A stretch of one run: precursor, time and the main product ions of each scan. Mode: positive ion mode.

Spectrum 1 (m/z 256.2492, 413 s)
top | 256.248
mid | 201.063
low | 80.915 / 85.033 / 85.072 / 94.041 / 102.062 / 123.055 / 152.841 / 158.127 / 195.859 / 198.998 / 238.199 / 244.074

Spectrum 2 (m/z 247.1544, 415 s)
top | 124.061
mid | 148.064 / 189.096 / 206.123 / 212.125
low | 82.948 / 125.065 / 171.987 / 188.943 / 195.034

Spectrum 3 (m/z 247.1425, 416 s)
top | 124.061
mid | 212.128
low | 108.039 / 125.062 / 148.070 / 165.090 / 187.055 / 203.125 / 221.131 / 239.115

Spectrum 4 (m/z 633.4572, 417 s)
top | 633.453
mid | 99.019 / 213.040 / 244.008 / 357.083
low | 80.916 / 283.183 / 366.880 / 383.024 / 501.123 / 506.209 / 538.254 / 592.769 / 593.374

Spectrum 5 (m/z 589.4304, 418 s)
top | 589.430
low | 80.917 / 117.934 / 123.019 / 276.810 / 304.992 / 312.991 / 323.146 / 406.835 / 457.960 / 474.972 / 572.208 / 587.147 / 587.263

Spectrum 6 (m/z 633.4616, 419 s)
top | 633.453
mid | 209.061 / 225.073 / 402.864
low | 175.946 / 257.053 / 267.080 / 295.134 / 361.934 / 392.071 / 392.874 / 504.044 / 533.390 / 573.427

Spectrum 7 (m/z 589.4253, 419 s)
top | 589.431
low | 124.059 / 164.848 / 173.040 / 213.093 / 247.142 / 256.071 / 348.982 / 369.830 / 499.314 / 542.121 / 547.623 / 551.023 / 586.055

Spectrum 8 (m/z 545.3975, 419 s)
top | 545.402
mid | 543.281
low | 97.036 / 138.987 / 139.116 / 152.962 / 211.039 / 334.730 / 349.178 / 395.174 / 427.260 / 487.511 / 501.094 / 501.214

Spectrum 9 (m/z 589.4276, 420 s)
top | 589.429
low | 136.901 / 192.892 / 274.139 / 285.024 / 288.865 / 342.815 / 349.901 / 356.845 / 397.122 / 415.191 / 437.970 / 459.321 / 511.582

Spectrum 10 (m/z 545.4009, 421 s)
top | 545.401
low | 122.047 / 134.977 / 138.881 / 196.853 / 198.847 / 201.039 / 283.130 / 312.820 / 431.338 / 478.993 / 483.240 / 484.022 / 539.929

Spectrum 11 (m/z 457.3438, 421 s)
top | 457.343
mid | 295.116
low | 113.066 / 119.060 / 125.106 / 130.976 / 151.050 / 225.023 / 227.163 / 335.339 / 358.088 / 358.701 / 395.168 / 400.161

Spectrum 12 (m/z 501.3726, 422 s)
top | 501.372
low | 90.949 / 139.127 / 151.052 / 161.118 / 185.854 / 259.097 / 277.944 / 299.826 / 308.961 / 323.019 / 372.179 / 379.154 / 444.069

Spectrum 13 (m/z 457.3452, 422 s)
top | 457.345
mid | 373.228
low | 151.050 / 161.107 / 185.026 / 197.069 / 209.059 / 210.056 / 269.060 / 287.152 / 312.923 / 313.204 / 397.146 / 427.132

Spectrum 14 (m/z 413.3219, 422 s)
top | 413.316
mid | 106.990 / 140.969 / 279.107
low | 81.039 / 126.951 / 140.863 / 164.920 / 196.971 / 313.270 / 347.835 / 352.864 / 375.005 / 392.914

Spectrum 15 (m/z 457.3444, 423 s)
top | 457.346
low | 101.029 / 125.001 / 152.951 / 162.898 / 162.956 / 197.062 / 223.865 / 256.862 / 355.873 / 372.061 / 384.164 / 403.811 / 417.195

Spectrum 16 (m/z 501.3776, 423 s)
top | 501.375
mid | 308.840 / 347.018 / 453.150
low | 90.950 / 107.958 / 237.093 / 239.194 / 265.912 / 269.117 / 292.839 / 314.086 / 372.227 / 429.206

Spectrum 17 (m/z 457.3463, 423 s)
top | 457.346
low | 140.047 / 163.051 / 168.913 / 175.033 / 252.881 / 366.783 / 367.778 / 378.303 / 385.143 / 394.764 / 403.271 / 414.837 / 418.756

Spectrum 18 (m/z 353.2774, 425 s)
top | 331.292
high | 313.281 / 353.278
mid | 80.918 / 145.081 / 147.064 / 234.999 / 297.120 / 315.175 / 332.295 / 338.208
low | 101.013 / 113.049 / 328.049

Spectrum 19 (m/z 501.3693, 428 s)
top | 501.371
mid | 80.915 / 113.034 / 164.032 / 166.995 / 183.002 / 221.015 / 223.118 / 237.092 / 321.276 / 322.108 / 365.206 / 372.139
low | 220.993

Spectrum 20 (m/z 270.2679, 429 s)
top | 270.269
mid | 153.043 / 209.057 / 223.084 / 224.157 / 238.870 / 255.137
low | 82.914 / 125.082 / 133.961 / 140.052 / 186.198 / 209.210 / 211.065

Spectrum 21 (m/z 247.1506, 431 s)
top | 124.062
mid | 148.062 / 247.152
low | 97.963 / 125.059 / 137.073 / 161.074 / 187.142

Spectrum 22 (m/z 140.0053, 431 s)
top | 140.008
mid | 80.917 / 96.047 / 107.995
low | 82.914 / 116.946 / 117.933 / 121.078 / 126.942

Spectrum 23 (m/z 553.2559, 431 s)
top | 553.257
mid | 550.629
low | 80.919 / 116.946 / 179.055 / 187.040 / 295.113 / 343.131 / 437.307 / 501.280 / 502.997 / 517.311 / 551.294 / 551.628

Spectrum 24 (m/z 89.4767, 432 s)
top | 86.974
high | 87.974
mid | 77.468 / 77.969 / 86.476 / 87.477

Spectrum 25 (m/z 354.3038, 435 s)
top | 331.297
high | 313.284
mid | 90.949 / 99.033 / 101.011 / 115.047 / 147.063 / 290.881 / 314.280 / 315.279 / 352.171 / 352.355
low | 107.021 / 131.067

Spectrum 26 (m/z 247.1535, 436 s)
top | 124.062
mid | 212.131 / 247.152
low | 148.067 / 203.118 / 206.124

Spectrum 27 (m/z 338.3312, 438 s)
top | 338.334
mid | 123.091 / 163.052 / 304.229 / 336.279
low | 100.051 / 139.121 / 203.067 / 220.022 / 238.144 / 267.120 / 297.130 / 302.942 / 321.298

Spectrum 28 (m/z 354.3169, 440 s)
top | 331.293
high | 332.296
mid | 76.973 / 99.033 / 113.052 / 125.030 / 127.069 / 132.959 / 147.061 / 231.127 / 251.146 / 268.941 / 313.274 / 349.304

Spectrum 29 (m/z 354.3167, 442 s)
top | 313.278 / 331.291
mid | 74.992 / 78.990 / 85.072 / 99.091 / 101.012 / 111.034 / 131.063 / 143.065 / 286.824 / 295.151 / 309.983 / 332.296

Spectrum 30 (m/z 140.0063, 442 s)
top | 140.009
mid | 80.915 / 112.058
low | 96.941 / 115.941 / 116.947 / 127.950

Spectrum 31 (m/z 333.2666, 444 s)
top | 333.271
mid | 148.994 / 163.998 / 164.851 / 171.017 / 289.077 / 295.181
low | 203.090 / 205.051 / 277.130 / 286.160 / 331.186 / 331.286

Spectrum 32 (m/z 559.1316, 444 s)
top | 559.129
mid | 301.199
low | 238.095 / 255.147 / 261.094 / 301.124 / 393.903 / 401.184 / 445.042 / 473.136 / 499.399 / 532.990 / 540.181 / 541.142

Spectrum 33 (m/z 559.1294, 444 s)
top | 559.128
low | 158.048 / 165.005 / 191.121 / 223.077 / 267.101 / 301.201 / 313.112 / 321.179 / 389.265 / 450.670 / 511.911 / 514.956 / 516.836

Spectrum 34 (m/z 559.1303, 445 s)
top | 559.131
low | 207.013 / 239.077 / 251.163 / 283.029 / 286.996 / 301.048 / 301.199 / 356.061 / 357.060 / 358.062 / 373.107 / 375.088 / 465.294

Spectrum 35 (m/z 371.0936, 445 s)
top | 266.986 / 355.060
high | 284.998 / 356.064
mid | 149.019 / 250.951 / 267.987 / 268.983 / 285.992 / 299.048 / 356.351 / 357.063 / 358.058 / 369.176

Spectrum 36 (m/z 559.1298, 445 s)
top | 559.130
low | 123.013 / 133.952 / 207.016 / 225.045 / 228.036 / 299.064 / 301.198 / 302.206 / 311.178 / 357.062 / 373.087 / 374.088 / 557.285

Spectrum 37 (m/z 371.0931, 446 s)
top | 355.060
high | 266.982 / 284.995 / 356.064
mid | 80.915 / 147.044 / 265.014 / 268.972 / 285.994 / 286.998 / 299.048 / 357.055 / 369.182
low | 205.067

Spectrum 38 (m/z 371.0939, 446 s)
top | 355.061
mid | 127.970 / 137.029 / 149.021 / 166.960 / 251.955 / 266.980 / 270.975 / 284.997 / 311.129 / 331.197 / 356.067 / 358.064 / 369.180

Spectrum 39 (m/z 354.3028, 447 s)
top | 331.294
high | 313.283
mid | 76.974 / 101.013 / 113.050 / 121.077 / 159.030 / 195.083 / 295.274 / 297.102 / 314.281 / 331.207 / 332.290 / 352.269

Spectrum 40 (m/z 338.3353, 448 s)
top | 338.332
high | 83.055
mid | 85.072 / 95.057 / 97.073 / 135.096 / 158.945 / 177.141 / 198.206 / 208.002 / 271.106 / 274.837 / 301.278 / 303.293

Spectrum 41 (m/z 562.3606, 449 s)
top | 559.134
high | 560.133
mid | 80.917 / 133.063 / 174.998 / 273.015 / 305.169 / 348.204 / 383.320 / 504.453 / 517.860 / 559.440 / 560.336 / 560.403

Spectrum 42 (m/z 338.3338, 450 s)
top | 338.335
mid | 80.914 / 139.135 / 179.160 / 183.043 / 198.204 / 200.922 / 242.936 / 253.052 / 281.097 / 293.291 / 294.129 / 321.309 / 331.209

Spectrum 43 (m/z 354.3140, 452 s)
top | 331.291
high | 101.014 / 313.283
mid | 74.993 / 76.977 / 89.013 / 99.031 / 113.052 / 125.108 / 139.051 / 172.018 / 192.164 / 195.054 / 333.293

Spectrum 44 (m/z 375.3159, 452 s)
top | 375.316
mid | 80.917 / 113.035 / 132.995 / 139.051 / 357.048 / 361.120 / 373.149
low | 134.021 / 183.048 / 196.085 / 272.805 / 331.206 / 333.848

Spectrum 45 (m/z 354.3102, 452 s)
top | 331.293
high | 101.013 / 113.052 / 332.297 / 354.312
mid | 76.972 / 94.986 / 99.030 / 117.048 / 213.151 / 285.248 / 295.122 / 313.281 / 317.166

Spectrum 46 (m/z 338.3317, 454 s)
top | 338.332
high | 111.090
mid | 81.039 / 83.053 / 97.037 / 100.048 / 111.051 / 151.088 / 223.187 / 254.233 / 298.187 / 321.312
low | 97.072 / 107.056

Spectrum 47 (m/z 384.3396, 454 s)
top | 338.332
mid | 135.090 / 321.303
low | 123.090 / 125.077 / 157.121 / 179.052 / 183.042 / 197.062 / 213.213 / 223.059 / 300.069 / 339.335 / 359.225

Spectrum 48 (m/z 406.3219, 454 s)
top | 406.321
mid | 82.977 / 123.057 / 341.049 / 360.309 / 361.071
low | 80.915 / 184.869 / 209.981 / 244.830 / 311.253 / 363.201 / 365.143 / 400.136

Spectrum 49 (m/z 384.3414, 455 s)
top | 338.330
mid | 321.299
low | 80.920 / 81.039 / 86.067 / 97.035 / 98.074 / 109.038 / 115.073 / 163.124 / 164.056 / 213.177 / 288.182 / 382.375

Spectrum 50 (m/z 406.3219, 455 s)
top | 406.322
mid | 80.915 / 98.039 / 123.092 / 193.116 / 277.134 / 282.827 / 325.134 / 360.314
low | 156.978 / 242.863 / 249.086 / 250.860 / 279.856

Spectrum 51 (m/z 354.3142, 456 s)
top | 331.294
high | 295.270 / 313.279 / 354.311
mid | 80.917 / 81.041 / 113.050 / 114.053 / 117.047 / 123.015 / 131.063 / 216.908 / 233.174 / 314.284

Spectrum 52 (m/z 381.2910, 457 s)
top | 381.292
high | 80.918
mid | 82.912 / 97.072 / 113.104 / 125.011 / 128.937 / 199.039 / 313.977 / 319.974 / 327.214 / 331.208 / 338.334 / 367.988

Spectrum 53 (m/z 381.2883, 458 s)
top | 381.289
low | 95.017 / 121.075 / 123.015 / 175.895 / 181.061 / 219.200 / 221.061 / 263.113 / 294.932 / 307.153 / 338.333 / 349.229 / 379.237

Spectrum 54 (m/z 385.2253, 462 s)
top | 385.227
mid | 123.018 / 327.174
low | 80.916 / 88.873 / 197.057 / 211.075 / 237.092 / 273.910 / 296.146 / 338.332 / 347.036 / 383.199 / 383.291

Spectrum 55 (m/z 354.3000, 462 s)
top | 313.283 / 331.294
mid | 74.994 / 89.012 / 101.019 / 123.052 / 129.048 / 131.063 / 238.992 / 251.251 / 253.961 / 295.273 / 332.297 / 354.303

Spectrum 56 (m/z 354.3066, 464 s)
top | 331.292
high | 313.278 / 332.296 / 354.306
mid | 80.917 / 99.032 / 101.015 / 103.029 / 113.049 / 117.047 / 131.064 / 295.272
low | 76.973 / 315.281

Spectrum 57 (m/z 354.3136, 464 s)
top | 331.295 / 354.311
mid | 76.975 / 117.053 / 123.015 / 129.047 / 147.060 / 195.077 / 227.186 / 294.180 / 295.267 / 313.286 / 315.292 / 316.910

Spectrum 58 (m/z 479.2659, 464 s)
top | 479.264
mid | 80.914 / 128.927 / 140.877 / 184.875 / 191.982 / 407.241
low | 97.072 / 137.036 / 191.007 / 255.153 / 296.135 / 307.247 / 396.277

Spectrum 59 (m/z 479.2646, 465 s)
top | 479.268
mid | 123.019 / 477.229 / 477.381
low | 97.968 / 137.032 / 138.881 / 166.026 / 240.996 / 253.093 / 278.172 / 333.159 / 443.237 / 477.332

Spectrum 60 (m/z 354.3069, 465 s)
top | 331.292
high | 313.280 / 332.296
mid | 74.995 / 76.974 / 80.917 / 99.034 / 101.012 / 114.053 / 117.048 / 168.825 / 238.937 / 295.269 / 314.284

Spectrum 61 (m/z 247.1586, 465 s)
top | 124.062
mid | 148.063
low | 189.089 / 194.111

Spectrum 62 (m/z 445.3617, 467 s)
top | 445.360
mid | 80.912 / 90.947 / 121.073 / 123.014 / 138.043 / 184.869 / 262.853 / 267.932 / 295.214 / 323.146 / 356.203 / 377.246 / 425.087

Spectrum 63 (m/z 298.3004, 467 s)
top | 298.299
mid | 113.032 / 158.959 / 179.048 / 239.073 / 283.201
low | 137.073 / 159.007 / 223.086 / 239.217 / 257.223 / 259.080 / 281.044 / 283.169

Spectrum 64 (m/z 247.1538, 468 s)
top | 124.061
mid | 125.066 / 247.151
low | 148.065 / 189.100 / 206.122

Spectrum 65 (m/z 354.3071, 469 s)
top | 331.293
high | 113.052 / 354.309
mid | 76.973 / 100.034 / 111.091 / 121.047 / 131.063 / 135.059 / 146.090 / 221.115 / 313.276 / 332.315 / 333.286

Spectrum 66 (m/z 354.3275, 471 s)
top | 331.292
high | 295.275 / 313.281 / 332.301
mid | 113.050 / 117.049 / 119.043 / 129.046 / 137.901 / 209.905 / 252.866 / 333.300
low | 76.970 / 173.109

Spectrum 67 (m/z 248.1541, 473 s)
top | 124.062
mid | 125.062
low | 206.120

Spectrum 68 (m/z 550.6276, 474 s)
top | 550.624
mid | 184.871
low | 122.012 / 137.034 / 153.035 / 165.065 / 185.874 / 194.071 / 198.039 / 226.938 / 261.069 / 285.120 / 490.925 / 534.969

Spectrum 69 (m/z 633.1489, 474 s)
top | 633.147
mid | 137.072 / 166.069 / 179.051 / 255.108 / 264.150 / 276.992 / 286.884 / 324.791 / 353.339 / 359.058 / 400.172 / 432.180 / 629.348

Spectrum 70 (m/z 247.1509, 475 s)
top | 124.062
mid | 148.063 / 247.153
low | 125.061 / 165.093 / 189.095 / 206.122

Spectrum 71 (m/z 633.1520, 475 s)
top | 633.153
low | 139.052 / 185.871 / 198.070 / 209.059 / 244.978 / 279.104 / 329.155 / 337.187 / 352.140 / 373.101 / 556.305 / 567.763 / 599.446

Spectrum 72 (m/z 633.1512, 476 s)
top | 633.152
low | 125.059 / 137.032 / 139.047 / 227.030 / 295.085 / 348.160 / 358.061 / 372.094 / 430.088 / 457.718 / 467.249 / 567.898 / 595.007

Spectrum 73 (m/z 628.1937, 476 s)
top | 371.092
high | 223.043 / 266.987 / 281.037 / 355.062 / 372.095 / 373.097
mid | 139.088 / 147.043 / 208.016 / 249.099 / 268.988 / 284.988 / 626.302

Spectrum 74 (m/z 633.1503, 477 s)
top | 633.151
low | 147.018 / 184.872 / 209.009 / 225.042 / 268.981 / 299.050 / 299.074 / 355.061 / 357.062 / 372.092 / 373.096 / 447.120 / 631.452

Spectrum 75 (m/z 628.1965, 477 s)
top | 371.092
high | 207.015 / 223.047 / 355.059 / 372.092
mid | 226.025 / 267.987 / 281.035 / 285.002 / 356.063 / 359.025 / 373.101 / 445.112 / 446.122

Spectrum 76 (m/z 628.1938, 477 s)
top | 371.092
high | 207.014 / 223.044 / 266.984 / 281.042 / 284.998 / 299.053 / 355.063 / 372.094 / 445.112
mid | 297.071 / 356.060 / 357.065 / 373.102

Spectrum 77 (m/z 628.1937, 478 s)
top | 371.095
high | 223.045 / 355.066 / 372.096
mid | 225.026 / 266.980 / 297.069 / 373.096 / 445.113 / 446.116 / 625.032
low | 80.917 / 281.042 / 356.062

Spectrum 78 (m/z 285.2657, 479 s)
top | 285.265
high | 89.029
mid | 83.055 / 85.070 / 123.057 / 123.091 / 137.108 / 216.914 / 232.859 / 240.051 / 249.166
low | 141.139 / 152.035 / 215.181

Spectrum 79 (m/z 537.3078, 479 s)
top | 537.310
mid | 123.018 / 175.056 / 186.103 / 225.030 / 251.028 / 283.105 / 297.749 / 349.218 / 363.322 / 378.739 / 473.422 / 488.969 / 535.256

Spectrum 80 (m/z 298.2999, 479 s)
top | 298.301
mid | 112.047 / 123.014 / 257.230
low | 115.938 / 125.034 / 128.079 / 184.872 / 213.968 / 223.102 / 227.855 / 254.265 / 256.290 / 267.973

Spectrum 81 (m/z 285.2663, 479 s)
top | 285.268
mid | 85.036 / 85.072 / 89.029 / 109.078 / 110.077 / 156.868
low | 83.054 / 93.039 / 101.029 / 167.085 / 193.131 / 201.169 / 215.180

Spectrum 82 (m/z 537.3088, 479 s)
top | 537.309
low | 80.917 / 139.016 / 181.074 / 209.062 / 279.222 / 322.164 / 357.776 / 371.184 / 434.366 / 444.728 / 493.300 / 495.973 / 535.391

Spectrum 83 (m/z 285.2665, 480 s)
top | 285.266
mid | 85.073 / 99.087 / 243.213
low | 83.054 / 95.053 / 113.030 / 127.047 / 139.121 / 146.978 / 163.110 / 198.080 / 233.884 / 267.180

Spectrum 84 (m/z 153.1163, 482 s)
top | 153.115
mid | 106.037 / 110.046
low | 111.049

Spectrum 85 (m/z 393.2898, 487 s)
top | 393.290
mid | 107.938 / 109.071 / 153.102 / 184.870 / 193.100 / 195.097 / 219.049 / 279.113 / 315.083 / 320.048 / 335.253 / 353.352 / 377.221

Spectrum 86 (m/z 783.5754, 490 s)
top | 393.290 / 413.260
high | 394.288
low | 123.052 / 164.878 / 184.053 / 191.017 / 391.262 / 405.217 / 432.200 / 465.175 / 499.230 / 594.910 / 735.429

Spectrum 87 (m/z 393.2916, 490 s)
top | 393.290
high | 149.001
low | 111.087 / 113.109 / 139.128 / 150.004 / 167.014 / 181.062 / 184.873 / 242.831 / 243.841 / 331.229 / 391.205 / 391.304

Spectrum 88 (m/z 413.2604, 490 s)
top | 413.260
mid | 301.131
low | 122.068 / 123.018 / 123.060 / 133.042 / 133.077 / 151.053 / 253.030 / 271.098 / 295.148 / 367.361 / 410.273 / 411.201

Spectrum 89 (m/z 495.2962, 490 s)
top | 495.296
low | 109.072 / 187.094 / 195.080 / 235.085 / 242.833 / 247.121 / 264.912 / 278.839 / 309.125 / 317.158 / 350.153 / 393.254 / 411.075

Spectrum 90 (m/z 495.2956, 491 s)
top | 495.296
low | 123.052 / 126.005 / 179.050 / 191.126 / 253.131 / 305.214 / 311.128 / 315.114 / 329.060 / 357.112 / 421.079 / 437.182 / 493.586

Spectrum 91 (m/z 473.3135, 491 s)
top | 361.183
high | 249.054 / 305.120 / 417.254 / 473.314
mid | 82.903 / 134.989 / 155.001 / 182.877 / 232.010 / 266.778 / 278.211 / 362.182 / 369.301

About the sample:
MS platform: maXis
Run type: blank
Data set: 20200205 FecalKit LCMS Evaluation
Keywords: fecal, swabs
Accession: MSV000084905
